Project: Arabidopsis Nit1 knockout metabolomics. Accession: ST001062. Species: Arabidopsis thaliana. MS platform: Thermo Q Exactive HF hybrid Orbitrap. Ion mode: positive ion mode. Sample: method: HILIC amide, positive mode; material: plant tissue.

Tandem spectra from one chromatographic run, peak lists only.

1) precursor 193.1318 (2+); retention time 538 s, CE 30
58.0655[0.04],59.0733[0.05],60.0811[0.05],70.0653[0.17],71.0493[0.02],112.0870[0.07],112.5790[0.03],124.0760[0.04],126.5763[0.01],127.6025[0.01],135.5819[0.03],142.0864[0.01],149.5975[0.14],150.0991[0.01],152.0706[0.01],170.1288[0.02],171.1367[0.02],172.1209[0.01],175.1194[0.04],193.1317[1.00],201.0982[0.01],226.1667[0.01],228.1711[0.03],229.1303[0.02],229.1546[0.16],230.1573[0.01],270.1567[0.03],325.2234[0.01]

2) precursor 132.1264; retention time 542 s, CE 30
60.0560[0.44],61.0110[0.09],61.0530[0.12],61.0594[0.09],72.0809[0.56],73.0843[1.00],98.0795[0.06],115.1065[0.34]

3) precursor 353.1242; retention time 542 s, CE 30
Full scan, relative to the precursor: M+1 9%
86.0965[0.04],125.0000[0.02],184.0736[1.00]

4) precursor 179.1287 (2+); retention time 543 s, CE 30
59.0493[0.02],60.0811[0.07],67.0545[0.14],70.0653[0.08],76.0216[0.03],84.0809[1.00],85.0650[0.20],92.0784[0.10],95.0495[0.04],115.0413[0.03],124.0761[0.06],141.1023[0.03],142.0865[0.07],147.6126[0.45],148.1138[0.04],152.0707[0.23],169.0971[0.09],170.1232[0.05],179.1287[0.70],183.1495[0.07],210.1599[0.03],228.1710[0.64],229.1547[0.47],230.1577[0.02],254.1864[0.05],281.1497[0.04],340.2236[0.22],341.2256[0.02]

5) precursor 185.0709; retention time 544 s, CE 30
60.0811[0.11],61.0844[0.13],84.0808[0.02],86.0966[0.04],87.0998[1.00],105.1104[0.02],125.0000[0.41],126.0034[0.27]

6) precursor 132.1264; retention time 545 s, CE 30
60.0560[0.45],61.0530[0.09],61.0592[0.09],72.0809[0.52],73.0842[1.00],98.0796[0.06],115.1065[0.34]

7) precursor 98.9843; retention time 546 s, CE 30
98.9843[1.00],99.0556[0.02]

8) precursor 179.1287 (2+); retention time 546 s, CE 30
59.0494[0.02],60.0812[0.07],67.0545[0.15],70.0653[0.08],84.0810[1.00],85.0649[0.22],92.0784[0.12],95.0492[0.05],124.0757[0.04],135.5942[0.03],142.0869[0.06],147.6126[0.42],148.1147[0.05],152.0709[0.23],169.0974[0.09],170.1240[0.04],179.1287[0.65],183.1491[0.06],210.1609[0.03],216.0953[0.03],228.1710[0.59],229.1548[0.46],230.1584[0.03],254.1867[0.04],281.1504[0.04],340.2238[0.23],341.2272[0.03]

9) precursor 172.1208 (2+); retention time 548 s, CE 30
56.0500[0.03],58.0654[0.03],59.0495[0.04],67.0544[0.23],70.0653[0.05],72.0810[0.05],84.0810[0.90],85.0651[0.22],85.0844[0.04],95.0493[0.06],98.0603[0.06],126.0552[0.19],140.6048[0.57],141.1064[0.07],152.0707[0.03],163.1155[0.03],169.1337[1.00],170.1376[0.07],172.1211[0.71],197.1289[0.24],214.1552[0.55],215.1391[0.38],240.1716[0.05],326.2080[0.28],327.2120[0.03]

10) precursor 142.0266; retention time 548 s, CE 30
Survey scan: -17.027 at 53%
70.0656[1.00],88.0097[0.84],96.0450[0.94]

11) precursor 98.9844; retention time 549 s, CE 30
98.9843[1.00]

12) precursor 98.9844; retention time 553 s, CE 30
98.9844[1.00]

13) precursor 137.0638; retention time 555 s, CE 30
75.0300[1.00],76.0364[0.12],91.0583[0.84]

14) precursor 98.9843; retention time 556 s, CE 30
98.9843[1.00],99.0557[0.02]

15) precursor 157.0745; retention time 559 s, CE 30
95.0605[0.02],96.0638[0.06],110.0714[0.24],111.0751[1.00]

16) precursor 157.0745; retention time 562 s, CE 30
84.0637[0.02],96.0637[0.06],110.0714[0.25],111.0751[1.00]

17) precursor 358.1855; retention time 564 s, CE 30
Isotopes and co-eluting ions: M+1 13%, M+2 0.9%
86.0965[0.03],175.1192[0.07],184.0735[1.00],358.1852[0.02]

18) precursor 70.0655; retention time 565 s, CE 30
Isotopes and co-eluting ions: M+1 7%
68.0496[0.02],70.0653[1.00]

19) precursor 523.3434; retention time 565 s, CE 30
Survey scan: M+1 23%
175.1192[1.00],349.2310[0.04]

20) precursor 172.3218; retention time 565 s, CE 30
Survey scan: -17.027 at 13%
109.1013[1.00],115.8975[0.73],126.0554[0.84]

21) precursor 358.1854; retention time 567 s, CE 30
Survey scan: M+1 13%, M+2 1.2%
86.0966[0.03],175.1192[0.07],184.0736[1.00],358.1859[0.02]

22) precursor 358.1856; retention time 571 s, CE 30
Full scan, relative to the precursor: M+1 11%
86.0966[0.03],175.1192[0.07],184.0736[1.00],358.1851[0.02]

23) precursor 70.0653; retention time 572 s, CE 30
68.0497[0.02],70.0653[1.00]

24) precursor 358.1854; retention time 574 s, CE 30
86.0966[0.03],175.1192[0.06],184.0736[1.00],358.1866[0.03]

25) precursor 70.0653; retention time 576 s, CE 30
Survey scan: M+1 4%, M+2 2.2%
68.0497[0.02],70.0653[1.00]

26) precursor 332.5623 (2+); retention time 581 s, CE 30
97.0285[0.12],106.0289[0.02],123.0555[1.00],124.0593[0.03],136.0620[0.72],232.0832[0.06],348.0707[0.07],428.0372[0.16]

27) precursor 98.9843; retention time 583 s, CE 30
98.9843[1.00],99.0442[0.01],99.0554[0.01]

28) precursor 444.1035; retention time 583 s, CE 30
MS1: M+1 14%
86.0965[0.06],125.0001[0.04],184.0736[1.00]

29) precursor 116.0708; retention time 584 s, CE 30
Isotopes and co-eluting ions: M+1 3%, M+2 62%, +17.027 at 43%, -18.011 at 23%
70.0653[1.00],116.0708[0.26]

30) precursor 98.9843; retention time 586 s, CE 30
98.9844[1.00],99.0557[0.02]
